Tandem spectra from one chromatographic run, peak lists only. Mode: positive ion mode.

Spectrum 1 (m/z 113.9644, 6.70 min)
81.999 140
83.994 49
85.019 39
90.948 328
91.002 558
91.023 53
92.001 205
93.003 29
94.018 47
95.002 43
97.969 53
99.025 36
100.006 80
100.945 34
101.007 152
103.011 39
104.014 57
108.959 81
113.964 999

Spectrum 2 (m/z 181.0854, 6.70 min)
84.929 146
84.965 160
90.905 169
97.969 235
110.913 151
112.989 213
113.964 289
123.042 342
123.114 346
139.924 142
141.115 204
141.960 999
142.941 253
145.108 204
153.985 173
157.979 155
159.970 995
164.986 244
166.980 169
168.071 146
171.971 169
181.087 701

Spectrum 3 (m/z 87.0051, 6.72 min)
84.016 540
87.006 999

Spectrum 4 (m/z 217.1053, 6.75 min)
95.054 120
110.072 100
113.999 83
125.955 83
132.971 105
133.926 324
134.927 97
134.964 105
149.023 77
158.935 94
159.991 105
172.992 85
173.968 122
174.991 102
177.009 327
181.161 114
189.132 83
189.941 80
193.013 154
195.016 154
204.940 80
217.104 999

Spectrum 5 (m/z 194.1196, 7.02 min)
107.961 214
109.930 77
109.960 206
112.993 70
131.001 74
133.992 77
135.044 343
137.100 87
149.016 184
149.130 74
151.950 227
152.955 72
153.949 74
155.973 79
164.982 109
169.961 203
171.964 149
172.097 77
172.984 83
188.939 90
190.991 87
194.119 999

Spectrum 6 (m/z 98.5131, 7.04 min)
86.008 170
87.005 999
87.116 27
95.016 97
96.010 678
96.125 111

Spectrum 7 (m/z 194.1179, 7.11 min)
95.085 166
102.949 226
107.960 999
108.963 425
109.964 291
117.957 146
121.082 146
125.973 166
131.957 174
134.961 154
135.046 328
138.067 166
147.080 182
151.952 574
153.951 279
164.989 417
169.968 332
170.986 194
171.960 328
177.007 154
182.975 202
194.122 768

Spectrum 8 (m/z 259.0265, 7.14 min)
112.990 188
131.002 999
132.999 132
137.970 120
141.020 196
142.964 128
148.961 141
161.049 137
168.027 154
168.977 278
169.015 145
171.171 145
173.010 137
184.990 636
187.031 154
198.980 222
216.008 162
223.049 969
223.167 235
241.052 132
252.949 171
259.027 252

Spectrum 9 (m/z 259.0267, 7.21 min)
80.949 79
107.048 95
112.993 156
113.963 79
125.097 81
131.001 999
146.988 110
149.012 453
157.000 86
158.926 90
166.979 262
167.018 79
168.976 79
184.989 345
186.991 95
198.087 88
198.958 112
203.004 205
212.165 84
223.048 555
239.106 114
241.944 95

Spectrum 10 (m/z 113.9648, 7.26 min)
81.996 205
86.940 67
90.950 373
91.003 547
92.000 255
100.003 39
101.005 239
107.946 115
113.966 999

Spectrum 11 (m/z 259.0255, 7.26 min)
89.063 106
126.025 75
131.003 999
131.105 68
149.013 145
149.060 102
161.059 75
161.981 99
162.919 68
163.004 77
167.020 90
168.979 72
184.989 262
185.048 84
195.019 77
199.101 90
201.113 77
205.000 79
223.048 775
224.051 70
237.949 129
242.157 79

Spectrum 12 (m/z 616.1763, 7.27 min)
168.971 155
190.975 130
211.903 108
225.932 201
227.927 215
228.909 170
250.916 112
285.943 124
287.947 150
289.947 118
331.960 112
351.960 150
393.975 265
477.986 124
483.126 128
497.136 171
498.147 349
499.150 134
540.010 231
557.145 180
614.177 142
616.178 999

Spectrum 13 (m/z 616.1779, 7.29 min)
169.020 84
186.962 120
229.924 132
245.942 96
246.918 114
247.931 160
267.942 88
274.934 93
289.953 99
290.932 93
291.938 88
329.965 88
331.958 82
353.952 82
413.975 134
440.524 82
497.136 92
498.148 372
540.006 81
557.164 284
558.164 99
616.177 999

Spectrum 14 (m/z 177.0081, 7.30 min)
97.991 164
112.995 129
128.949 49
128.990 115
131.001 999
135.077 97
135.923 115
136.089 129
137.832 59
149.014 351
150.963 157
158.084 108
166.043 157
167.026 139
177.006 320

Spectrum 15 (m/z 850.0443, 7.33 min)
87.100 70
153.024 60
175.987 61
178.999 70
199.029 64
224.818 61
228.909 103
241.132 61
245.932 91
288.156 92
359.944 97
416.190 55
427.957 60
432.941 67
552.936 60
583.956 119
597.247 64
638.004 57
675.961 131
807.997 999
808.991 135
850.051 158

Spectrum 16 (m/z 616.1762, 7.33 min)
185.964 142
225.929 114
227.926 243
228.913 165
229.921 148
232.923 383
247.932 187
267.941 162
269.934 122
272.916 102
274.933 124
287.951 191
289.944 104
331.950 134
351.962 140
394.955 112
497.136 110
498.154 481
499.143 223
535.446 104
557.167 465
616.179 999

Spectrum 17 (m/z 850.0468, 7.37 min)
174.994 57
176.039 51
186.889 71
225.926 64
240.911 53
245.939 59
248.920 51
269.932 51
294.819 51
402.949 53
559.282 51
566.779 61
619.300 50
671.753 50
675.978 60
691.801 57
693.768 70
731.131 56
807.903 56
808.002 999
808.997 178
850.047 130

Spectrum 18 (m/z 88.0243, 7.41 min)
87.045 999
88.075 856

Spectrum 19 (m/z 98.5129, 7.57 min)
79.001 101
83.000 85
86.008 37
87.005 999
87.082 56
88.006 109
96.011 244

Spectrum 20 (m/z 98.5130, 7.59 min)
80.938 52
82.998 47
86.007 52
87.005 999
95.967 73
96.010 631

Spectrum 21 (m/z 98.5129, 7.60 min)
82.995 135
86.009 143
87.006 999
96.009 819

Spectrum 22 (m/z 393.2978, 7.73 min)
123.013 83
124.918 73
146.969 65
151.014 62
167.069 75
168.076 64
193.080 64
223.165 69
245.064 73
252.015 65
256.959 67
272.980 56
301.098 58
307.180 75
312.937 62
314.937 56
330.065 79
332.958 56
358.017 69
368.907 71
377.229 62
393.297 999

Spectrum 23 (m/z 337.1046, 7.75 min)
84.959 124
131.088 106
132.003 83
140.896 65
149.012 83
150.029 72
177.008 61
182.985 59
233.106 70
248.181 67
263.007 135
265.948 81
276.908 67
277.057 88
277.144 65
290.889 81
294.002 72
295.154 65
301.185 70
317.182 97
322.113 81
337.104 999

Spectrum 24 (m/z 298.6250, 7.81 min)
89.061 594
93.071 811
104.109 709
111.119 550
125.061 608
139.121 550
170.995 637
209.021 695
213.046 666
216.057 753
224.138 652
227.050 536
237.997 579
239.058 999
239.233 608
240.097 652
240.150 811
241.925 608
256.006 883
257.250 594
258.978 594
295.110 796

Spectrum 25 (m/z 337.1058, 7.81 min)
95.082 180
111.117 139
114.987 168
133.005 176
149.010 143
151.050 139
153.170 143
154.940 139
164.978 155
174.922 139
177.007 214
247.046 164
271.899 210
273.988 168
275.962 180
291.086 155
301.103 180
321.233 155
335.142 147
335.186 151
335.230 172
337.103 999

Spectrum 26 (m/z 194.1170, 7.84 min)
107.050 64
107.961 228
116.996 107
131.002 61
135.045 95
135.997 64
138.064 123
139.007 70
140.954 70
147.981 66
151.950 250
152.079 66
152.955 77
155.073 82
158.037 59
158.962 64
164.986 128
169.960 139
172.973 73
175.119 70
176.009 112
194.117 999

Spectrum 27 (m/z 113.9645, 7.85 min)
81.996 237
90.948 387
91.002 551
92.001 217
96.022 50
96.048 100
99.020 179
100.007 316
100.946 193
101.006 182
108.960 88
109.014 85
110.011 64
113.965 999

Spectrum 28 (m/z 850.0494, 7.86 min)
104.107 127
109.098 52
133.090 53
155.980 65
181.125 56
184.077 65
199.074 57
245.934 84
246.923 124
263.235 50
471.954 49
532.268 63
579.221 53
636.814 54
661.335 52
675.956 75
688.179 52
709.993 54
807.863 67
808.001 999
809.011 216
850.047 144

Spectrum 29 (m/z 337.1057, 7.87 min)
80.949 102
105.115 130
124.989 92
131.006 102
153.052 102
162.950 92
183.104 86
201.999 102
207.034 134
263.005 105
278.991 92
285.988 105
292.118 140
295.011 204
305.130 86
314.072 108
317.962 134
319.228 115
327.016 105
335.165 99
335.221 134
337.107 999

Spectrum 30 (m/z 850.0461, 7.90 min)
166.929 75
169.022 67
172.038 60
177.108 58
184.073 57
207.915 66
212.884 66
227.930 154
234.964 64
291.939 76
319.952 112
431.949 58
563.984 72
572.502 57
681.419 69
683.479 72
691.754 66
727.963 61
808.003 999
809.000 87
814.206 63
850.051 134

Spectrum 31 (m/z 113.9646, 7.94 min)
85.065 107
90.948 102
91.002 521
92.000 239
94.003 104
100.007 81
100.946 69
101.007 224
104.006 43
105.945 51
108.959 104
113.965 999

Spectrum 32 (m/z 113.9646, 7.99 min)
81.996 96
82.994 98
87.992 91
90.950 182
91.002 163
92.997 122
100.005 91
100.944 115
111.014 65
113.965 999

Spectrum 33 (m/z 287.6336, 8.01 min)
77.007 314
86.098 324
95.078 263
104.109 774
109.103 310
125.001 793
137.135 385
155.996 244
181.029 375
184.077 999
188.926 286
196.929 793
203.053 324
206.928 235
237.997 370
240.099 976
241.099 319
252.955 375
255.231 235
256.002 520
263.237 230
274.009 267

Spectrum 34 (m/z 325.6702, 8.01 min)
86.097 157
93.052 107
102.030 136
110.978 126
111.114 113
125.000 301
136.935 100
158.040 100
166.060 260
180.957 134
181.032 121
184.073 275
195.016 134
237.099 147
240.102 999
241.107 115
250.112 110
280.149 865
285.275 105
289.153 225
319.195 296
320.194 202

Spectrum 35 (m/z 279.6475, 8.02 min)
86.097 285
104.106 165
105.109 47
112.991 59
125.000 237
131.001 51
135.923 43
136.933 107
149.027 37
159.052 37
166.062 39
180.958 145
181.024 133
184.074 364
198.976 53
210.978 45
228.978 39
240.100 999
241.106 115
252.137 41
258.043 53
271.138 48

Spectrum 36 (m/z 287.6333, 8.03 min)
83.085 180
86.099 153
104.107 135
112.010 99
125.003 191
136.992 117
161.101 102
184.073 562
185.051 104
185.081 99
209.187 107
237.991 155
240.102 999
241.101 257
250.126 109
251.116 104
256.007 221
256.091 99
258.993 135
261.040 127
270.975 112
283.115 140

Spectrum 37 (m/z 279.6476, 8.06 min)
81.073 470
83.086 400
84.091 400
86.098 490
95.086 749
118.924 350
119.084 400
131.032 500
135.929 360
139.007 360
149.025 390
168.044 380
177.031 440
184.077 659
192.957 410
200.977 360
201.049 749
205.159 360
208.057 460
220.973 559
240.098 999
254.085 450

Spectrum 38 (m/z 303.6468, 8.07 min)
86.099 381
87.104 190
104.108 319
118.923 218
125.000 533
126.002 194
149.010 233
166.061 155
168.047 132
180.960 148
181.028 171
184.077 999
192.956 175
207.055 159
240.100 816
241.103 206
245.021 155
254.993 245
274.105 140
294.995 155
295.137 175
296.125 159

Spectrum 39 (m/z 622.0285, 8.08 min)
186.965 17
212.917 21
227.925 26
245.940 23
246.922 27
247.933 25
250.913 18
267.944 25
274.934 25
287.949 22
311.947 21
329.959 18
331.953 28
361.277 25
393.967 34
413.978 28
415.966 22
475.991 23
477.988 33
540.002 104
558.017 24
622.029 999

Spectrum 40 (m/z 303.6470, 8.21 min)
81.073 356
82.946 366
86.097 663
104.109 999
111.086 514
123.121 386
132.004 415
146.010 445
162.949 376
180.958 356
184.074 583
187.029 366
189.165 366
198.970 841
211.096 336
219.868 336
232.911 415
240.102 534
245.094 524
247.171 435
249.967 396
299.138 455

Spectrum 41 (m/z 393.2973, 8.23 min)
97.072 59
131.002 54
136.996 89
146.933 52
179.038 50
180.960 55
192.961 50
209.083 52
229.040 50
235.100 80
242.078 68
291.007 54
291.126 71
321.983 57
324.115 59
351.092 73
355.298 54
357.240 89
362.687 54
372.935 59
391.160 141
393.296 999

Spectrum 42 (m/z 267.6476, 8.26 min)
96.994 83
104.105 93
118.923 170
125.001 265
139.080 81
152.955 81
167.045 263
180.957 273
181.027 164
184.074 572
185.836 133
196.902 93
198.968 152
209.086 95
212.146 129
219.858 123
221.856 261
223.850 107
240.101 999
241.110 186
242.868 87
244.866 204

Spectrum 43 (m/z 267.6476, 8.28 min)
85.107 396
95.087 251
118.927 273
148.036 229
155.069 497
177.009 368
184.077 463
184.950 285
185.045 223
195.017 380
209.234 201
212.142 491
219.854 447
221.854 502
223.854 301
229.229 279
229.847 212
231.852 329
236.976 206
240.103 999
242.880 246
244.869 837

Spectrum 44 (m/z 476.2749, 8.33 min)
125.136 75
137.057 72
145.997 117
154.950 66
165.082 81
171.109 65
193.082 72
195.006 198
205.009 75
243.897 68
291.005 72
312.953 75
313.274 189
314.271 72
331.143 102
397.683 95
415.220 137
419.029 72
433.230 904
434.240 268
453.199 72
476.273 999

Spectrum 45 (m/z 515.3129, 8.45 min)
86.098 68
104.108 793
125.000 48
146.984 127
180.957 58
184.075 95
188.102 29
240.107 37
291.203 29
313.269 131
359.672 38
415.223 42
420.261 33
437.194 31
459.248 410
460.250 139
470.071 41
478.327 100
478.652 31
479.336 31
485.774 28
515.312 999

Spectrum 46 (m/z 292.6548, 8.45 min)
86.092 333
104.106 606
112.989 373
123.041 333
123.081 333
125.002 573
131.003 686
144.115 240
149.014 240
154.942 480
167.045 473
173.050 286
178.920 380
184.073 999
185.075 273
198.967 533
231.132 286
240.099 466
254.108 300
273.008 246
281.009 253
291.120 246

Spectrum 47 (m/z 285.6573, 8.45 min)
112.991 219
118.916 204
131.005 321
136.929 226
149.157 372
156.039 270
169.955 160
172.951 401
174.997 197
179.015 248
184.076 539
192.956 277
209.192 211
210.960 241
221.919 233
243.112 197
244.133 204
271.933 306
272.979 168
273.013 197
277.153 999
279.121 270

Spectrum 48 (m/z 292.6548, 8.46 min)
81.073 718
84.960 562
100.994 562
103.038 578
104.108 999
117.958 656
123.078 484
154.947 578
158.036 640
178.887 484
180.957 937
190.964 562
192.918 578
198.973 952
209.018 531
211.973 562
223.068 500
232.098 453
240.103 874
254.990 500
272.885 578
273.002 515

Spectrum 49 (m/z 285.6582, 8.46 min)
85.065 543
98.973 573
103.078 529
109.103 735
123.081 999
124.998 691
126.974 500
130.997 588
133.065 543
136.933 602
140.925 573
141.955 485
149.013 529
163.020 514
177.031 485
184.075 485
209.883 470
240.102 720
250.972 617
258.041 646
269.255 500
276.823 735

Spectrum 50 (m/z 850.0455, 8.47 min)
104.110 268
146.979 51
196.879 52
229.939 51
243.943 50
260.862 65
265.976 51
271.925 52
327.185 75
339.945 51
359.944 54
419.185 62
456.953 50
541.297 128
578.777 74
682.112 52
756.205 60
783.110 72
808.004 999
808.090 52
809.006 128
809.063 81

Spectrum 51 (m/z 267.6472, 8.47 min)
82.946 248
83.086 276
95.083 489
104.111 469
136.938 248
145.018 248
168.927 276
176.120 310
184.070 523
185.832 331
188.987 255
196.970 255
203.182 282
219.859 310
221.153 510
221.857 820
224.076 276
236.990 531
240.042 269
242.870 730
244.876 999
251.169 282

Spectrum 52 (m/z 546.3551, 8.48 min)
86.099 91
104.108 337
105.112 21
125.001 105
146.984 86
184.074 861
185.079 27
229.920 20
258.115 36
277.095 18
339.290 92
485.264 86
486.261 28
527.003 31
528.342 63
529.346 34
530.368 18
544.335 173
546.354 999

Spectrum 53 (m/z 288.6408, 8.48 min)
112.960 341
112.989 185
123.118 239
127.009 171
136.934 268
168.921 166
171.108 180
181.025 453
184.069 166
198.979 200
204.932 190
228.939 331
240.104 999
241.110 439
252.954 166
256.010 234
258.213 239
261.008 175
269.147 175
270.975 205
277.148 307
286.157 175

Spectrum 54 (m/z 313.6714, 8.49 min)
131.001 763
147.118 387
150.064 354
155.011 387
162.951 494
173.142 548
184.073 999
194.997 548
206.924 365
211.036 526
217.991 376
253.007 419
256.005 548
257.069 430
268.017 687
275.089 387
276.271 398
277.073 730
277.308 494
286.165 398
295.168 430
299.164 451

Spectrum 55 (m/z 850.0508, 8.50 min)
159.034 61
184.073 64
227.925 98
228.908 67
279.095 59
319.934 72
321.185 59
324.924 101
341.216 63
386.467 66
389.239 79
409.942 66
431.945 61
528.214 85
655.835 64
675.986 140
676.982 75
693.997 120
717.916 61
807.999 999
809.011 84
850.040 169

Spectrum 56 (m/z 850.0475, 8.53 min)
134.997 67
149.014 64
184.081 87
245.940 129
247.993 62
248.913 65
307.106 64
320.087 69
321.099 86
462.308 72
471.955 128
476.980 64
559.364 77
676.963 77
719.024 87
808.005 999
809.002 173
809.042 82
810.031 71
816.516 62
817.383 69
850.057 112

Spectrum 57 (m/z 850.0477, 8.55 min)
87.040 107
175.993 95
212.067 82
227.932 107
234.995 95
243.932 116
245.926 90
255.979 84
275.999 84
339.943 93
340.917 90
391.764 122
453.230 101
480.323 84
523.961 109
601.985 101
638.349 88
675.980 168
808.005 999
808.997 114
842.996 80
850.035 196

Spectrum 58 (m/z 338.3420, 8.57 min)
95.088 286
97.100 188
100.080 147
109.103 185
111.087 118
111.117 208
115.074 118
125.097 170
125.136 98
139.117 176
148.900 104
151.152 107
182.077 95
212.201 95
233.222 121
265.246 113
298.023 121
303.302 191
319.302 95
321.315 228
322.323 199
338.347 999

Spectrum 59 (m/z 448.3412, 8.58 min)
85.030 137
123.082 75
133.102 62
157.048 83
157.090 75
184.072 129
190.016 73
206.830 85
225.876 95
243.230 96
266.862 73
290.172 112
321.224 91
336.090 120
336.849 66
372.665 64
372.901 81
374.061 85
391.086 75
410.097 71
415.198 66
448.341 999

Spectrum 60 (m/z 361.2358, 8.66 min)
95.088 141
101.059 114
155.103 107
184.090 121
224.062 124
251.992 124
262.158 114
269.032 117
275.151 121
277.112 141
289.876 138
298.301 152
304.028 148
315.884 141
321.188 127
327.269 141
329.012 169
330.934 127
341.207 138
358.921 121
359.185 193
361.232 999

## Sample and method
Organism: Mus musculus
Mass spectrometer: maXis 4G
Preparation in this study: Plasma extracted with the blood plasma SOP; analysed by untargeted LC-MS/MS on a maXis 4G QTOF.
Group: germ-free mouse
Title: Nobel twin study blood plasma
